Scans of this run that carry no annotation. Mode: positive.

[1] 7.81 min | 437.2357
[168.9582,36] [210.9902,35] [228.9955,11] [258.8344,155] [302.9102,999] [303.2889,100] [303.8953,44] [376.8977,60] [400.7717,37] [406.9350,117]

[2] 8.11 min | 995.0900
[436.9284,36] [437.9377,11] [509.0434,999] [510.0352,111] [517.9595,12] [579.1488,187] [580.0853,61] [581.1649,75] [582.2325,16] [622.8345,12]

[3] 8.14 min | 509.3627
[198.9553,107] [202.8587,207] [204.8987,152] [214.8590,97] [216.1505,89] [228.8730,97] [268.9695,80] [284.9098,999] [285.8662,71] [286.9324,632] [298.9052,96] [300.8517,130] [322.8881,73] [323.8864,81] [326.9318,759] [327.8955,182] [328.8981,198] [330.9676,298] [345.8343,113] [364.9675,99] [391.9487,86] [392.9606,291] [425.9609,73] [448.9188,137] [449.8489,119] [472.8781,97] [481.0410,241] [482.0277,105]

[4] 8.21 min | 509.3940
[214.8726,124] [215.8045,123] [228.9901,168] [242.9169,177] [274.0844,121] [284.8108,451] [284.9811,274] [286.8072,264] [287.9597,107] [298.3030,220] [322.8336,132] [324.0219,167] [326.9294,999] [327.9784,444] [328.9230,267] [330.9453,241] [331.1555,310] [332.8967,110] [340.9594,127] [344.9283,191] [363.0214,114] [392.8656,200] [420.9293,536] [425.9396,165] [460.2723,119] [486.7104,166] [488.9905,268] [493.1458,165]

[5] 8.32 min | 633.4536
[186.9489,64] [189.1170,59] [204.9674,55] [217.0240,72] [222.9533,76] [228.9548,55] [244.9743,105] [247.0302,83] [252.9451,51] [262.9160,137] [268.8703,58] [288.9733,95] [299.8970,52] [300.8615,63] [304.9589,202] [326.9193,311] [327.9124,83] [328.9023,185] [342.9038,53] [448.8813,54] [517.0604,145] [542.9988,999] [543.1246,242] [544.0649,472] [557.1235,83] [573.0592,582] [574.1376,190] [575.1654,74]

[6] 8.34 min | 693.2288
[216.1823,42] [222.9908,48] [244.9681,42] [255.0220,43] [279.2224,52] [283.0689,34] [295.0830,59] [304.9445,999] [305.9222,124] [368.9719,30] [386.1155,49] [386.7048,83] [403.1779,31] [421.0372,43] [435.0567,33] [477.1732,47] [509.9910,36] [541.0540,37] [567.5856,36] [591.0909,74] [631.2045,55] [633.2720,36] [635.0887,39] [649.0530,41] [669.9606,37] [674.3045,51] [675.2697,121] [676.2292,86]

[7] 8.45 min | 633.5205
[176.0845,82] [210.8969,105] [248.9185,160] [252.8723,92] [254.9907,125] [286.9414,193] [288.9598,103] [304.9051,166] [326.9731,316] [328.8779,126] [329.9572,102] [342.8973,157] [344.9105,999] [345.9561,231] [357.1154,76] [383.0368,145] [384.9876,101] [469.6969,85] [473.9593,94] [490.3036,106] [500.9839,524] [501.9268,123] [542.9902,161] [545.0525,149] [573.0638,498] [591.0221,80] [615.1213,96] [616.2610,77]

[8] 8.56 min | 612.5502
[173.1156,141] [225.9364,102] [296.1174,79] [304.0217,96] [320.0216,96] [320.9161,177] [345.9487,87] [346.9976,93] [349.9651,409] [350.9289,89] [374.0359,242] [392.0349,999] [392.9897,146] [393.1425,97] [406.8966,100] [445.9939,93] [457.0218,120] [479.0223,97] [510.1778,93] [551.0281,105] [568.0842,107] [576.2712,296] [580.3660,118] [593.1962,347] [594.2583,924] [595.1865,340] [595.4568,115] [596.2962,191]

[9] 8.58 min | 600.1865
[173.0845,159] [273.1393,106] [276.7431,141] [285.9904,93] [323.1159,92] [331.1793,116] [332.0203,392] [333.0218,107] [344.9471,291] [345.8316,127] [346.0839,178] [349.9855,776] [351.0267,273] [371.9712,249] [373.9431,510] [374.2087,90] [374.8766,146] [391.9617,999] [393.9267,199] [394.9566,136] [395.9205,147] [505.0846,199] [564.2151,91] [579.8101,104] [580.1458,447] [581.0842,395] [582.2256,876] [583.3417,691]

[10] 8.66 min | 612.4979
[239.1163,122] [295.9868,360] [297.0843,138] [306.9904,227] [312.0219,186] [314.1613,101] [316.0728,120] [319.9373,133] [328.9278,108] [341.9429,112] [344.9830,170] [345.9307,278] [350.0693,272] [373.9753,315] [391.9834,757] [393.9276,96] [416.9594,92] [433.8344,124] [448.8030,107] [449.9285,111] [461.9281,122] [567.1154,88] [576.2098,134] [593.2717,198] [594.2635,999] [595.2030,330] [596.0199,96] [596.3182,164]

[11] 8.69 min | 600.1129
[190.8971,89] [231.9590,97] [262.0844,114] [295.9902,327] [311.9418,149] [314.8350,125] [332.0052,252] [347.9087,244] [349.9910,259] [350.9389,217] [352.9279,96] [355.9848,129] [371.9462,96] [373.0533,85] [373.9482,549] [374.9825,291] [385.9023,147] [391.9725,999] [392.9697,239] [460.9286,90] [519.2438,124] [562.1630,135] [567.0217,114] [580.3447,641] [581.0969,179] [582.0884,113] [582.3164,175] [583.2982,595]

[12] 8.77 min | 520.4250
[183.9880,999] [184.8994,32] [185.9500,18] [250.9907,24] [272.0374,17] [285.0216,27] [296.9911,22] [311.1912,19] [323.0237,29] [336.8672,20] [392.9785,27] [403.2715,13] [411.2092,12] [420.9989,46] [421.8970,15] [436.9288,12] [501.1102,12] [502.1448,954] [503.2004,251] [504.1855,15] [509.1788,10]

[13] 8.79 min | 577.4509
[172.9593,165] [228.9593,138] [236.9284,124] [239.9281,129] [245.0466,191] [276.8967,138] [286.9280,171] [319.0867,117] [327.8558,185] [328.9600,260] [338.1149,380] [342.8995,404] [358.8887,418] [360.8867,341] [400.8520,176] [456.0844,178] [494.2433,140] [495.8030,162] [496.2113,127] [515.9911,105] [517.2527,145] [553.8344,241] [554.2910,134] [558.2913,999] [559.1063,453] [559.4587,226] [560.2019,235] [560.7733,107]

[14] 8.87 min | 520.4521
[178.1150,20] [183.9203,426] [185.1090,21] [216.9597,22] [230.8468,29] [251.1156,38] [273.1160,18] [285.0844,24] [294.8357,27] [334.8658,27] [392.9612,124] [403.1040,20] [406.9284,23] [413.9279,23] [414.9599,32] [421.0223,30] [421.2865,40] [437.0257,21] [438.0844,27] [438.8654,45] [456.9591,53] [460.9593,32] [477.1466,33] [478.0843,38] [494.5229,26] [502.1836,999] [503.1996,269] [504.1169,68]

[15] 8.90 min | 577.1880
[186.8570,465] [209.9277,384] [216.9904,258] [313.2097,310] [320.8340,267] [326.9362,409] [342.9042,999] [343.8572,640] [344.8516,283] [356.9904,243] [367.8984,378] [391.9600,361] [398.0407,782] [405.8708,315] [410.9907,537] [434.9594,331] [455.2660,917] [463.9906,404] [471.9594,423] [476.7722,340] [493.8809,377] [495.7727,365] [515.0845,363] [515.4626,299] [519.5955,247] [531.0531,519] [532.1949,349] [560.2440,280]

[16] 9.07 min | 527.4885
[154.8029,222] [171.0217,214] [230.9494,999] [231.9662,69] [253.9594,82] [272.9911,122] [277.0569,108] [277.7095,66] [309.1471,181] [320.1468,144] [356.8652,125] [371.0446,316] [379.1489,155] [415.9787,154] [441.0531,95] [458.0218,194] [468.9911,77] [483.0687,356] [491.1359,552] [493.0506,332] [493.2395,512] [494.9904,87] [499.4398,67] [499.9596,187] [508.2899,65] [509.3294,172] [510.0858,86] [511.2085,917]

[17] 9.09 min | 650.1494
[225.8655,303] [284.8342,385] [318.1025,999] [319.0753,426] [334.9863,358] [352.9285,724] [354.1154,224] [355.0844,239] [404.9204,341] [463.0228,323] [494.1468,249] [500.1158,207] [528.0220,445] [541.9595,460] [544.0229,203] [602.7727,203] [603.1877,502] [604.7729,468] [610.2412,190] [613.1793,431] [623.7721,204] [630.1328,531] [631.2121,657] [632.3654,219] [633.0775,310] [633.4020,253] [634.3046,211] [635.3663,299]

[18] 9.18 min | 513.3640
[189.0219,33] [198.8887,231] [232.9588,31] [242.8663,33] [253.9279,34] [256.9105,70] [264.9734,76] [270.0853,50] [284.7929,36] [286.8942,160] [311.9903,29] [316.7718,79] [342.9279,56] [344.9407,999] [345.9548,147] [346.9078,33] [358.0846,59] [380.9610,90] [420.9283,30] [424.9000,28] [425.0681,51] [440.1468,59] [454.9903,82] [481.0067,347] [482.0042,116] [483.0626,97] [493.1115,51] [496.2717,37]

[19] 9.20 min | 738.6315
[259.0632,269] [260.1136,140] [276.1956,703] [300.2408,266] [331.0223,80] [342.7404,70] [380.9436,289] [384.9593,167] [395.8979,74] [396.9802,83] [403.9353,118] [431.0222,76] [439.0209,83] [558.3448,999] [558.6120,72] [559.4000,370] [560.4429,558] [576.4205,372] [577.3145,155] [583.0283,78] [595.1711,113] [655.2388,73] [691.2407,121] [702.2570,80] [703.2567,149] [719.2294,219] [720.2136,189] [722.8660,85]

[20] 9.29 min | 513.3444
[148.9189,86] [198.9356,155] [204.8963,63] [224.9592,65] [232.8654,76] [265.0254,217] [285.9346,120] [286.8976,303] [287.9129,300] [315.0031,156] [342.8847,320] [344.9354,999] [345.9344,203] [347.9598,65] [380.7100,84] [381.0272,65] [389.8992,69] [408.8345,176] [418.9596,108] [421.0844,132] [456.6778,67] [467.0528,69] [468.0710,82] [481.0160,355] [483.0443,170] [483.8654,220] [493.2269,111] [496.2720,103]

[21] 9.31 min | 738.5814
[245.1805,105] [259.1722,275] [276.1991,443] [300.1481,240] [322.0430,96] [348.9305,137] [372.9595,78] [396.0419,80] [400.9428,178] [401.8527,412] [405.4916,116] [413.9159,86] [558.4135,999] [559.3477,344] [560.5018,429] [576.5055,260] [673.6292,80] [674.8971,99] [675.1813,103] [693.0988,118] [711.0843,87] [711.3091,87] [714.4924,106] [717.2097,88] [718.9480,118] [719.1687,131] [720.5332,236] [721.2599,155]

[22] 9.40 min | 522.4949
[183.9647,999] [184.9003,42] [504.1830,957] [505.1902,250] [506.1768,24]

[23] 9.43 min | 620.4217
[265.1700,287] [290.0007,336] [332.0219,203] [346.0870,204] [348.0698,425] [353.0584,194] [405.9594,430] [439.0227,391] [473.8967,191] [485.0712,547] [486.1711,680] [499.3089,359] [514.2728,740] [516.9907,184] [518.9584,381] [530.0558,204] [536.0162,320] [539.2064,204] [562.1141,385] [573.0890,251] [575.1873,255] [590.2645,774] [590.5244,597] [590.8643,192] [591.2414,715] [601.0558,631] [603.2627,999] [604.2855,591]

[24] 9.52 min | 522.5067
[181.9893,24] [184.0325,680] [184.9151,107] [185.0974,23] [206.9267,17] [214.2485,73] [235.0222,31] [240.1158,39] [256.8635,22] [280.0846,72] [299.0829,27] [342.1760,18] [376.0530,109] [422.0534,53] [434.0207,27] [438.6786,54] [439.1399,149] [461.0649,51] [462.7721,21] [488.0223,45] [491.1168,41] [499.2911,73] [504.2562,999] [505.1958,472] [505.8967,35]

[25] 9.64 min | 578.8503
[268.8642,190] [274.9906,272] [298.9284,250] [300.8729,999] [301.0185,390] [301.8684,423] [302.9907,315] [330.9592,220] [342.8341,193] [389.9714,187] [404.9623,468] [405.2846,139] [406.0299,219] [440.8667,128] [466.0531,368] [468.9904,284] [481.2086,155] [482.0841,198] [488.5923,132] [490.0957,173] [507.8971,158] [517.1154,186] [540.8031,380] [558.4279,382] [559.2421,205] [559.7699,104] [560.1226,127] [560.9312,146]

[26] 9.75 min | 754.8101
[212.9596,255] [301.9282,307] [309.9919,249] [472.1257,510] [516.3126,999] [523.2355,336] [537.0217,287] [556.3970,515] [560.4148,632] [561.3048,370] [565.6780,366] [574.5343,353] [585.7094,415] [604.3656,654] [639.3035,266] [641.2125,268] [663.4289,429] [671.2720,306] [688.3342,277] [691.5220,272] [692.4893,338] [702.9911,420] [736.3861,402] [736.7603,478] [737.2527,289] [738.1218,280] [738.6320,698] [742.7108,285]

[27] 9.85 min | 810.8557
[264.9693,50] [278.9645,37] [291.1491,44] [334.8345,43] [339.0735,48] [342.9764,49] [376.1154,30] [397.0101,38] [469.0837,38] [473.9519,348] [475.1004,40] [498.9002,38] [687.2124,58] [691.2468,43] [727.4333,40] [727.9424,32] [728.7915,36] [728.9542,51] [751.8946,39] [785.3557,47] [791.3955,39] [792.2576,118] [792.5348,50] [792.8835,36] [793.3652,999] [794.3842,303] [795.1661,64] [795.3503,61]

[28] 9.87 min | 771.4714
[243.0058,74] [286.9758,100] [315.0593,50] [330.9945,194] [331.9384,45] [375.0595,152] [419.0688,226] [431.9766,59] [435.0323,53] [462.9615,90] [479.0934,64] [494.1467,45] [507.1211,433] [508.0239,51] [509.0903,68] [523.0979,190] [524.1046,42] [551.1084,128] [581.1163,41] [645.2430,403] [684.1014,41] [685.2892,999] [686.2801,499] [687.3466,80] [727.2968,63] [752.4661,80] [753.2080,49] [769.4907,51]

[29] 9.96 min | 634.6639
[218.9262,40] [220.9529,29] [234.9257,44] [247.0052,20] [259.9592,15] [291.0626,163] [298.9642,43] [317.1015,55] [319.0199,16] [321.7610,21] [334.7341,49] [335.0216,39] [337.0528,15] [367.1379,16] [424.1509,24] [446.8658,18] [467.2304,39] [467.5316,21] [491.0546,24] [529.1001,34] [529.3713,28] [573.2591,52] [574.1765,39] [598.5839,17] [616.5076,39] [617.2755,999] [618.2668,278] [619.2260,17]

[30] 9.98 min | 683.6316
[198.8656,196] [242.8917,325] [270.9895,153] [302.8655,192] [331.0069,265] [375.1212,202] [390.8692,269] [418.9662,532] [434.8690,237] [435.8722,188] [463.0895,198] [486.9827,173] [502.9594,260] [517.9595,171] [557.1239,999] [558.0860,196] [583.2719,295] [597.1470,602] [598.1816,420] [599.2543,200] [602.1265,391] [611.3679,228] [612.2032,196] [622.2488,155] [637.9886,156] [664.6600,219] [665.0025,163] [666.4606,175]

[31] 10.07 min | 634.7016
[186.8968,51] [193.0295,63] [317.0541,71] [321.9172,51] [335.0375,107] [361.9906,68] [377.0220,56] [491.1834,84] [493.1177,67] [495.8967,53] [502.9599,52] [510.0534,48] [514.8655,68] [534.8975,50] [551.8074,75] [566.0905,54] [574.2652,105] [578.1783,107] [589.3709,69] [594.0847,61] [600.2401,67] [609.4871,127] [615.0901,84] [617.2151,999] [617.6225,50] [617.9144,134] [618.2211,173] [619.3386,130]

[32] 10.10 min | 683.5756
[243.9592,657] [271.8029,330] [286.9299,447] [331.1172,966] [374.9365,344] [380.8345,566] [391.0536,560] [405.9908,358] [423.0532,422] [441.9096,667] [480.9909,398] [492.2408,337] [512.8970,345] [532.0225,796] [554.3550,322] [556.9384,438] [566.9214,374] [587.1472,395] [597.2352,597] [600.1832,316] [602.1054,363] [614.2406,366] [636.0532,355] [637.3740,999] [638.1638,321] [665.2616,683] [666.0532,370] [666.3788,398]

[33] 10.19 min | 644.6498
[211.1155,192] [250.8021,125] [266.8970,214] [305.0533,193] [308.9900,161] [312.0216,225] [327.0284,177] [368.1152,136] [371.0216,181] [433.8677,286] [437.8975,129] [455.1463,141] [458.7090,169] [459.0153,999] [459.2005,182] [459.9904,599] [532.9591,134] [544.9911,171] [561.3343,144] [570.3665,241] [584.0845,302] [598.3341,235] [610.5245,155] [615.3366,286] [624.9594,281] [625.7728,311] [626.3210,445] [628.3463,389]

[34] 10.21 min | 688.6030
[211.9907,304] [238.2124,171] [240.9591,200] [386.9909,350] [390.8032,169] [394.0530,171] [397.1783,264] [438.4597,203] [449.0528,222] [489.1664,178] [503.0240,232] [517.7407,220] [532.3345,335] [546.9788,188] [547.1211,166] [554.8657,203] [562.2724,276] [600.7100,240] [606.2406,187] [624.2519,203] [651.0217,203] [669.2328,363] [669.4429,269] [670.6514,255] [671.0131,761] [671.4010,999] [672.3839,258] [673.3425,185]

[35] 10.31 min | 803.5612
[273.0216,193] [304.9285,200] [344.9340,569] [438.9893,169] [455.8977,190] [480.9862,999] [482.0289,234] [497.0221,194] [522.5774,148] [560.3038,200] [566.2469,195] [568.2406,192] [582.0233,289] [602.1469,160] [618.9628,223] [656.0219,136] [719.2096,148] [720.1737,184] [721.1761,386] [721.9827,178] [753.1782,141] [763.2130,162] [763.9096,180] [766.9304,430] [776.3974,179] [784.0728,275] [785.0534,200] [787.3512,194]

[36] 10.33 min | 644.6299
[177.8945,97] [256.8493,242] [300.2095,164] [302.1777,71] [344.3253,71] [363.0048,122] [383.8657,154] [430.9595,81] [454.1151,67] [458.9197,132] [464.7133,110] [467.1156,100] [494.8968,94] [505.0920,147] [557.2726,134] [565.0339,192] [569.1548,110] [582.3507,198] [583.6916,90] [597.1260,106] [597.8049,76] [599.8970,195] [609.3530,72] [612.5537,70] [625.2153,175] [626.2952,295] [627.3123,999] [628.3546,335]

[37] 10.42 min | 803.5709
[297.8546,160] [344.8419,676] [376.9526,207] [459.8032,192] [463.9503,382] [470.9906,323] [481.0240,999] [506.0895,264] [517.3357,207] [523.1142,206] [524.1346,200] [540.1156,235] [554.9361,229] [671.2601,211] [672.2017,179] [674.1479,295] [691.2099,183] [716.1469,268] [722.9913,376] [741.0234,240] [755.7445,193] [763.6158,207] [769.2363,323] [784.0971,171] [784.3340,186] [785.2719,184] [786.3672,181] [787.3600,208]

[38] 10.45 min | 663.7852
[341.0316,320] [344.8798,180] [356.9643,444] [383.3365,179] [395.0576,146] [454.9963,261] [480.0225,210] [481.0946,999] [482.0573,519] [482.9854,162] [484.0534,166] [486.2406,174] [523.4113,311] [529.0529,142] [531.0256,254] [543.3657,142] [551.1862,307] [551.9908,199] [575.0541,151] [604.1168,210] [605.0238,145] [607.2589,744] [608.2670,343] [618.8655,160] [622.1624,305] [644.9954,226] [647.3417,289] [662.2667,374]

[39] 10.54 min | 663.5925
[204.9682,121] [260.9594,176] [310.8138,120] [341.0806,125] [344.9345,265] [383.8547,146] [383.9922,100] [399.0532,125] [414.9700,286] [479.0445,192] [480.9963,999] [481.1967,176] [482.0521,281] [495.1477,114] [495.9071,212] [523.3342,385] [524.3358,119] [543.0071,116] [551.2391,444] [552.1740,181] [564.9946,102] [581.1353,130] [607.0640,313] [607.4631,248] [619.0857,147] [621.2503,102] [626.7407,142] [647.2326,165]

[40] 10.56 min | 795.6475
[296.9279,54] [370.9602,58] [374.9171,91] [377.9280,72] [420.8657,56] [425.8657,71] [458.9073,94] [474.0781,72] [482.9598,59] [523.1797,66] [531.3656,54] [541.3031,105] [569.5621,102] [613.2079,999] [614.2574,142] [615.2419,135] [657.2093,63] [674.3811,60] [694.2148,71] [713.7127,64] [750.1785,54] [750.4944,73] [757.4596,56] [758.0994,71] [759.3660,63] [778.3796,109] [779.3909,63] [793.8686,70]

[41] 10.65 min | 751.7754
[235.0542,96] [271.0047,58] [290.1433,114] [304.9377,120] [359.8030,70] [423.0935,57] [437.0438,68] [441.0529,57] [468.9600,55] [480.5844,70] [534.0236,110] [552.3975,92] [553.4297,82] [566.9904,58] [569.1848,999] [570.2997,469] [571.4016,88] [572.3435,80] [589.0775,76] [631.4340,71] [665.5491,76] [668.3082,58] [677.9603,75] [691.3425,62] [709.2306,295] [710.3086,97] [733.5781,75] [735.3101,63]

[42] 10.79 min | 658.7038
[235.0843,48] [312.1281,145] [327.0879,44] [332.8030,99] [334.0181,49] [334.9272,68] [346.8693,47] [350.0219,45] [407.1154,61] [415.0422,72] [415.9908,43] [442.9487,65] [459.0427,999] [459.9965,215] [497.9906,49] [531.8071,42] [576.2094,77] [577.2391,120] [578.1674,56] [595.2096,40] [600.2360,120] [614.1500,65] [621.3033,81] [623.9594,45] [630.3350,53] [639.4192,90] [641.1469,170] [641.4076,68]

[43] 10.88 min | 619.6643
[194.9595,582] [202.1153,518] [212.0528,322] [214.8656,647] [230.0217,430] [290.8653,448] [321.0533,387] [338.9592,413] [352.8655,539] [362.3340,313] [382.8969,397] [408.9601,360] [414.2404,601] [434.9777,655] [436.8666,492] [437.0844,999] [458.9591,347] [467.8973,332] [509.9900,357] [524.7092,313] [537.0534,400] [559.3342,579] [575.2277,658] [590.3012,377] [593.2094,343] [601.3649,289] [602.2095,557] [603.3521,754]

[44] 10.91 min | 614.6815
[232.9592,58] [309.9903,54] [314.9604,127] [315.1837,122] [319.2106,113] [326.9905,47] [339.0531,39] [352.9646,47] [370.8654,38] [407.0527,58] [414.9648,376] [415.1879,271] [415.9281,112] [448.8971,44] [500.8972,47] [509.1720,114] [553.2781,278] [559.1467,59] [569.2729,75] [570.3970,114] [573.6802,104] [578.9924,76] [587.4282,39] [595.6171,158] [596.0558,73] [596.8750,96] [597.2677,999] [598.2828,276]

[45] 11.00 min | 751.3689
[376.9939,155] [524.3676,166] [552.3616,967] [553.4802,246] [569.2125,241] [570.4709,442] [572.3795,169] [573.4740,165] [577.3658,157] [581.2499,235] [584.3679,164] [588.0567,177] [588.4340,364] [667.3317,272] [668.2688,473] [668.5848,200] [669.3837,228] [687.3345,301] [689.0260,161] [709.3448,999] [709.7802,190] [710.3882,340] [711.2631,181] [728.9950,272] [731.4789,187] [732.3963,309] [734.3417,281] [739.9911,233]

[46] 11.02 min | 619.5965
[210.9278,325] [233.0532,191] [236.8345,255] [296.2302,226] [299.1155,255] [364.0854,250] [378.9905,211] [402.7412,277] [457.1468,318] [481.0842,378] [499.2215,532] [500.3275,207] [510.2737,182] [513.3029,209] [515.0880,331] [535.7717,578] [536.4280,262] [537.1403,325] [537.3395,327] [539.1675,799] [558.4908,351] [574.0574,224] [584.5599,205] [587.8034,191] [600.4091,999] [601.1171,434] [602.1795,980] [603.2863,304]

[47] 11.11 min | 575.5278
[205.0528,53] [207.2394,43] [225.0216,85] [243.0447,67] [266.8655,50] [294.0850,143] [298.2094,81] [316.9282,117] [325.8971,109] [329.0220,52] [398.9910,73] [413.1204,39] [451.1784,76] [452.8654,48] [455.1351,999] [456.0392,89] [487.0839,70] [493.0677,266] [495.1622,571] [496.0844,82] [509.9586,42] [513.2412,44] [515.0229,94] [516.9659,122] [557.1208,378] [557.3414,57] [558.4903,79] [559.1062,279]

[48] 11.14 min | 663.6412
[200.0220,54] [217.9856,101] [335.9535,361] [337.0470,54] [381.2104,62] [448.9750,101] [495.0854,43] [497.5561,49] [518.3695,79] [523.3250,159] [524.8031,58] [539.2096,46] [539.9280,45] [543.2520,999] [544.2231,276] [549.2139,393] [550.1796,214] [551.0201,67] [551.2778,60] [581.0654,40] [582.9534,41] [602.0085,42] [606.5895,44] [607.3011,227] [617.4919,50] [630.3967,64] [632.4282,43] [647.2812,79]

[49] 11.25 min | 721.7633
[219.9593,59] [343.9905,54] [392.9215,62] [396.9201,145] [398.0542,164] [410.8967,65] [523.0839,132] [525.1091,999] [526.1150,287] [526.9999,81] [570.7731,60] [587.3505,197] [615.3345,60] [638.8636,77] [639.0816,69] [639.6035,56] [640.2154,388] [641.2755,99] [656.7412,79] [669.6781,61] [675.3624,63] [677.3605,53] [678.3342,114] [679.4391,72] [702.4559,150] [703.5748,68] [705.0057,66] [705.3638,77]

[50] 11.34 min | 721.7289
[285.9592,237] [378.8967,168] [396.8297,453] [397.0892,549] [407.0531,338] [431.0848,246] [460.0530,193] [494.1158,200] [495.1467,235] [525.1392,999] [526.1365,216] [579.2101,177] [590.2434,238] [604.8029,155] [633.2556,259] [638.1203,281] [640.0375,209] [640.2136,287] [640.5406,269] [641.0245,263] [641.3276,196] [651.2210,240] [658.5611,242] [667.3365,162] [676.5532,187] [677.3690,342] [702.1542,166] [703.5370,354]

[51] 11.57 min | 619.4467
[436.9760,22] [437.9036,14] [467.0177,11] [485.0730,116] [486.0586,32] [549.0729,12] [601.1990,999] [602.1570,417] [603.1647,87]

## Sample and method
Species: Fungi
MS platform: amaZon X
Preparation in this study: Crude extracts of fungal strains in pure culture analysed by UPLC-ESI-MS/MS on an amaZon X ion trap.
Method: UPLC-ESI-MS/MS, amaZon X
Material: crude extract of pure fungal culture
Setting: root endosphere isolate
Project: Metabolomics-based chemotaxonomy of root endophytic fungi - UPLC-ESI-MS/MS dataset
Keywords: Endophytes, Fungi
